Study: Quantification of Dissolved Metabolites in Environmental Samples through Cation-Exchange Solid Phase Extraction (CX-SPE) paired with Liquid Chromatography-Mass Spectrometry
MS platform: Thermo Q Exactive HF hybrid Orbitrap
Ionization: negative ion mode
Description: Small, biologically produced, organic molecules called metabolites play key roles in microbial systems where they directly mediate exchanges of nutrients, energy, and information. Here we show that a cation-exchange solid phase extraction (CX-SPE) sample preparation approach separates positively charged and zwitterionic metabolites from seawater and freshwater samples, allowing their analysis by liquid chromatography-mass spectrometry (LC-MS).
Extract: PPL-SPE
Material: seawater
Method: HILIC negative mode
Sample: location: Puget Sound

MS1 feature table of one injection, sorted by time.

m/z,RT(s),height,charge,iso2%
258.922,523,4.4e4,-,-
221.155,523,3.7e4,-,-
167.053,524,1.3e5,-,-
135.019,524,3.7e4,-,-
99.044,525,5.1e4,-,-
108.995,525,4.3e4,-,-
235.954,526,1.1e5,-,-
116.928,526,9.9e4,-,-
351.146,526,4.0e4,-,-
122.035,528,2.4e5,-,-
116.024,528,1.3e5,-,-
148.062,528,6.0e4,-,-
159.030,528,5.4e4,-,-
222.970,529,3.8e4,-,-
174.954,532,2.3e5,-,-
122.967,532,1.8e5,-,-
156.944,532,1.0e5,-,-
105.018,532,1.0e5,-,-
194.906,532,7.7e4,-,-
310.903,532,7.3e4,-,-
61.036,532,6.3e4,-,-
196.025,532,4.2e4,-,-
167.053,533,1.2e5,-,-
313.932,533,6.5e4,-,-
239.113,533,3.8e4,-,-
69.008,534,9.6e4,-,-
161.046,534,9.5e4,-,-
94.004,534,6.2e4,-,-
146.055,534,5.6e4,-,-
178.062,534,4.6e4,-,-
61.010,534,4.2e4,-,-
232.084,534,4.1e4,-,-
205.073,534,3.9e4,-,-
241.218,534,3.7e4,-,-
125.899,535,6.9e4,-,-
94.963,535,5.5e4,-,-
366.036,535,3.9e4,-,-
188.939,536,7.9e4,-,-
312.012,536,7.1e4,-,-
61.004,536,4.1e4,-,-
177.041,536,3.9e4,-,-
157.012,536,3.9e4,-,-
166.957,537,7.0e4,-,-
136.936,537,5.4e4,-,-
206.163,537,5.3e4,-,-
212.133,537,5.0e4,-,-
228.932,537,4.7e4,-,-
190.056,537,3.8e4,-,-
180.066,539,5.2e4,-,-
212.016,539,3.8e4,-,-
61.018,539,5.9e4,-,-
127.076,540,2.4e5,-,-
364.890,541,1.1e5,-,-
270.899,541,4.6e4,-,-
290.906,541,4.3e4,-,-
287.912,542,1.5e5,-,-
366.887,542,6.1e4,-,-
166.022,542,4.8e4,-,-
61.005,542,4.5e4,-,-
111.055,544,2.0e5,-,-
123.901,544,1.3e5,-,-
195.067,544,5.8e4,-,-
228.070,544,4.8e4,-,-
137.071,544,4.0e4,-,-
224.013,545,2.6e5,-,-
152.046,545,2.4e5,-,-
160.051,545,2.4e5,-,-
190.073,545,2.4e5,-,-
160.841,545,2.4e5,-,-
185.083,545,2.3e5,-,-
97.040,545,2.2e5,-,-
191.094,545,2.2e5,-,-
125.035,545,2.2e5,-,-
72.992,545,2.2e5,-,-
93.008,545,2.2e5,-,-
111.019,545,2.1e5,-,-
178.062,545,2.1e5,-,-
133.040,545,2.1e5,-,-
137.035,545,2.0e5,-,-
164.046,545,1.9e5,-,-
183.067,545,1.9e5,-,-
116.024,545,1.9e5,-,-
174.078,545,1.8e5,-,-
210.078,545,1.8e5,-,-
149.083,545,1.8e5,-,-
61.017,545,1.8e5,-,-
174.067,545,1.7e5,-,-
135.056,545,1.7e5,-,-
162.078,545,1.7e5,-,-
255.100,545,1.7e5,-,-
228.089,545,1.7e5,-,-
94.040,545,1.7e5,-,-
165.078,545,1.7e5,-,-
156.996,545,1.6e5,-,-
239.106,545,1.6e5,-,-
84.019,545,1.6e5,-,-
161.083,545,1.6e5,-,-
137.046,545,1.5e5,-,-
151.062,545,1.5e5,-,-
67.029,545,1.5e5,-,-
146.035,545,1.5e5,-,-
134.072,545,1.5e5,-,-
204.089,545,1.5e5,-,-
201.089,545,1.5e5,-,-
158.047,545,1.5e5,-,-
178.073,545,1.4e5,-,-
191.057,545,1.4e5,-,-
193.073,545,1.4e5,-,-
218.069,545,1.4e5,-,-
140.046,545,1.4e5,-,-
139.051,545,1.3e5,-,-
188.057,545,1.3e5,-,-
200.058,545,1.3e5,-,-
96.008,545,1.3e5,-,-
176.083,545,1.3e5,-,-
104.024,545,1.3e5,-,-
89.013,545,1.3e5,-,-
154.062,545,1.3e5,-,-
243.100,545,1.3e5,-,-
110.024,545,1.3e5,-,-
112.039,545,1.2e5,-,-
151.051,545,1.2e5,-,-
127.050,545,1.2e5,-,-
217.085,545,1.2e5,-,-
241.085,545,1.2e5,-,-
197.083,545,1.2e5,-,-
219.089,545,1.2e5,-,-
156.056,545,1.2e5,-,-
158.072,545,1.2e5,-,-
180.078,545,1.1e5,-,-
94.004,545,1.1e5,-,-
242.105,545,1.1e5,-,-
164.082,545,1.1e5,-,-
218.105,545,1.1e5,-,-
199.073,545,1.1e5,-,-
176.057,545,1.1e5,-,-
237.090,545,1.1e5,-,-
142.040,545,1.0e5,-,-
230.105,545,1.0e5,-,-
188.094,545,1.0e5,-,-
138.030,545,1.0e5,-,-
207.089,545,1.0e5,-,-
95.060,545,9.9e4,-,-
119.061,545,9.9e4,-,-
123.019,545,9.7e4,-,-
176.046,545,9.6e4,-,-
123.067,545,9.6e4,-,-
226.073,545,9.3e4,-,-
226.010,545,9.0e4,-,-
155.036,545,9.0e4,-,-
150.030,545,9.0e4,-,-
229.085,545,8.8e4,-,-
203.057,545,8.7e4,-,-
192.089,545,8.7e4,-,-
110.071,545,8.6e4,-,-
177.041,545,8.6e4,-,-
211.074,545,8.5e4,-,-
87.019,545,8.3e4,-,-
135.019,545,8.3e4,-,-
348.870,545,8.1e4,-,-
223.074,545,8.1e4,-,-
224.094,545,8.0e4,-,-
100.003,545,7.9e4,-,-
135.030,545,7.9e4,-,-
153.078,545,7.6e4,-,-
117.045,545,7.5e4,-,-
126.030,545,7.5e4,-,-
251.105,545,7.3e4,-,-
115.029,545,7.0e4,-,-
61.027,545,6.6e4,-,-
227.105,545,6.6e4,-,-
169.052,545,6.6e4,-,-
162.030,545,6.2e4,-,-
112.014,545,6.1e4,-,-
182.047,545,6.0e4,-,-
101.035,545,5.9e4,-,-
141.066,545,5.9e4,-,-
240.089,545,5.6e4,-,-
168.077,545,5.5e4,-,-
244.120,545,5.3e4,-,-
116.034,545,5.1e4,-,-
155.046,545,4.8e4,-,-
178.054,545,4.7e4,-,-
93.018,545,4.5e4,-,-
84.044,545,4.4e4,-,-
74.993,545,4.3e4,-,-
88.987,547,4.3e4,-,-
132.020,547,3.9e4,-,-
76.003,548,5.3e4,-,-
293.104,548,4.1e4,-,-
93.044,549,8.6e4,-,-
317.125,549,4.3e4,-,-
194.906,549,3.9e4,-,-
259.130,551,8.0e4,-,-
265.072,551,4.1e4,-,-
241.108,551,4.1e4,-,-
211.098,552,4.0e4,-,-
257.104,553,1.0e5,-,-
397.115,553,7.8e4,-,-
239.093,553,7.5e4,-,-
369.084,553,4.7e4,-,-
324.109,553,4.5e4,-,-
385.151,553,4.5e4,-,-
290.906,553,4.4e4,-,-
155.035,553,3.7e4,-,-
94.997,553,3.6e4,-,-
304.016,554,1.5e5,-,-
283.083,554,1.3e5,-,-
227.093,554,1.1e5,-,-
299.114,554,1.0e5,-,-
245.103,554,8.7e4,-,-
287.078,554,8.4e4,-,-
367.141,554,7.2e4,-,-
397.151,554,6.8e4,-,-
301.130,554,5.5e4,-,-
411.130,554,5.3e4,-,-
309.062,554,5.2e4,-,-
261.099,554,5.2e4,-,-
310.130,554,5.2e4,-,-
273.062,554,4.8e4,-,-
335.115,554,4.7e4,-,-
339.146,554,3.8e4,-,-
164.035,554,3.8e4,-,-
325.058,554,3.6e4,-,-
247.061,554,2.3e5,-,-
211.931,554,1.8e5,-,-
285.099,554,1.2e5,-,-
355.104,554,1.2e5,-,-
117.055,554,7.0e4,-,-
281.104,554,6.8e4,-,-
253.072,554,6.7e4,-,-
383.099,554,6.4e4,-,-
371.136,554,5.9e4,-,-
223.061,554,5.5e4,-,-
250.050,554,5.3e4,-,-
326.125,554,4.8e4,-,-
211.074,554,4.8e4,-,-
349.094,554,4.7e4,-,-
369.156,554,4.7e4,-,-
381.157,554,4.1e4,-,-
212.928,555,1.2e5,-,-
259.937,555,9.9e4,-,-
341.125,555,9.6e4,-,-
259.083,555,9.6e4,-,-
267.088,555,6.9e4,-,-
339.073,555,5.5e4,-,-
245.115,555,5.3e4,-,-
247.119,555,3.9e4,-,-
279.088,555,3.9e4,-,-
173.828,556,5.9e4,-,-
345.120,556,4.0e4,-,-
425.146,556,3.9e4,-,-
171.831,557,2.1e5,-,-
271.083,557,1.4e5,-,-
229.072,557,1.4e5,-,-
136.891,557,1.2e5,-,-
255.088,557,1.2e5,-,-
306.013,557,9.4e4,-,-
241.072,557,9.2e4,-,-
112.985,557,8.0e4,-,-
199.098,557,7.9e4,-,-
152.883,557,7.8e4,-,-
409.115,557,7.1e4,-,-
155.910,557,6.2e4,-,-
135.894,557,5.9e4,-,-
297.062,557,5.4e4,-,-
271.120,557,5.1e4,-,-
61.018,557,5.1e4,-,-
239.056,557,4.8e4,-,-
97.977,557,4.8e4,-,-
247.083,557,4.6e4,-,-
142.014,557,4.4e4,-,-
134.046,557,4.1e4,-,-
275.078,557,3.9e4,-,-
243.088,558,1.9e5,-,-
327.109,558,1.5e5,-,-
136.862,558,1.4e5,-,-
217.072,558,1.4e5,-,-
311.114,558,1.4e5,-,-
339.109,558,1.4e5,-,-
325.094,558,1.3e5,-,-
231.088,558,1.2e5,-,-
336.899,558,1.1e5,-,-
227.057,558,1.0e5,-,-
257.067,558,9.8e4,-,-
351.109,558,9.3e4,-,-
311.913,558,9.1e4,-,-
309.099,558,9.1e4,-,-
343.104,558,8.9e4,-,-
195.051,558,8.4e4,-,-
379.104,558,8.3e4,-,-
395.136,558,8.3e4,-,-
383.136,558,8.2e4,-,-
417.181,558,8.1e4,-,-
329.089,558,8.0e4,-,-
313.130,558,7.0e4,-,-
225.077,558,6.7e4,-,-
323.078,558,6.6e4,-,-
325.130,558,6.3e4,-,-
307.083,558,6.0e4,-,-
287.114,558,5.8e4,-,-
132.953,558,5.6e4,-,-
276.932,558,5.4e4,-,-
371.099,558,5.2e4,-,-
257.925,558,5.2e4,-,-
170.833,558,5.0e4,-,-
293.068,558,5.0e4,-,-
381.084,558,4.9e4,-,-
340.104,558,4.3e4,-,-
132.992,558,4.2e4,-,-
436.114,558,4.1e4,-,-
268.083,558,3.9e4,-,-
357.084,558,3.7e4,-,-
74.961,559,2.1e5,-,-
130.995,559,2.0e5,-,-
297.099,559,1.6e5,-,-
215.056,559,1.4e5,-,-
367.104,559,1.2e5,-,-
341.089,559,1.2e5,-,-
273.099,559,1.1e5,-,-
369.120,559,1.1e5,-,-
381.120,559,1.0e5,-,-
315.109,559,1.0e5,-,-
353.125,559,1.0e5,-,-
301.094,559,9.6e4,-,-
337.094,559,9.0e4,-,-
353.089,559,8.8e4,-,-
269.067,559,7.7e4,-,-
357.120,559,7.5e4,-,-
355.141,559,7.4e4,-,-
365.125,559,6.7e4,-,-
157.908,559,5.8e4,-,-
434.118,559,5.7e4,-,-
303.109,559,5.4e4,-,-
130.888,559,5.3e4,-,-
409.151,559,5.1e4,-,-
331.105,559,4.6e4,-,-
328.169,559,4.2e4,-,-
198.954,559,4.0e4,-,-
251.093,559,4.0e4,-,-
351.146,559,4.0e4,-,-
96.921,560,2.1e5,-,-
258.921,560,1.9e5,-,-
351.121,560,1.7e5,1,-
313.094,560,1.4e5,-,-
88.003,560,1.3e5,-,-
130.956,560,1.3e5,-,-
329.125,560,1.2e5,-,-
299.078,560,1.2e5,-,-
227.023,560,1.0e5,-,-
311.078,560,9.9e4,-,-
329.923,560,9.3e4,-,-
184.007,560,9.2e4,-,-
117.018,560,9.2e4,-,-
269.104,560,8.9e4,-,-
150.886,560,7.8e4,-,-
323.114,560,7.8e4,-,-
327.073,560,7.2e4,-,-
395.099,560,6.6e4,-,-
337.130,560,6.3e4,-,-
74.939,560,6.0e4,-,-
295.119,560,5.8e4,-,-
283.119,560,5.6e4,-,-
317.089,560,5.4e4,-,-
393.120,560,5.3e4,-,-
365.088,560,5.1e4,-,-
399.131,560,4.9e4,-,-
343.141,560,4.7e4,-,-
321.099,560,4.3e4,-,-
289.094,560,4.2e4,-,-
112.998,561,1.5e5,-,-
295.083,561,8.6e4,-,-
157.086,561,6.6e4,-,-
385.115,561,6.2e4,-,-
108.901,561,5.5e4,-,-
128.891,561,5.5e4,-,-
255.052,561,4.7e4,-,-
313.057,561,4.0e4,-,-
110.898,561,4.0e4,-,-
168.836,561,3.7e4,-,-
155.071,561,3.7e4,-,-
279.052,561,3.6e4,-,-
76.958,562,9.1e4,-,-
233.103,562,8.7e4,-,-
140.071,563,2.5e5,-,-
113.060,563,8.4e4,-,-
245.067,563,7.9e4,-,-
285.062,563,7.5e4,-,-
281.067,563,6.9e4,-,-
237.077,563,4.0e4,-,-
224.057,563,3.9e4,-,-
282.099,563,3.8e4,-,-
122.035,564,2.0e5,-,-
61.027,565,5.8e4,-,-
268.902,566,1.2e5,-,-
143.034,566,1.2e5,-,-
364.890,566,1.1e5,-,-
366.887,566,5.6e4,-,-
289.909,566,5.6e4,-,-
270.899,566,4.3e4,-,-
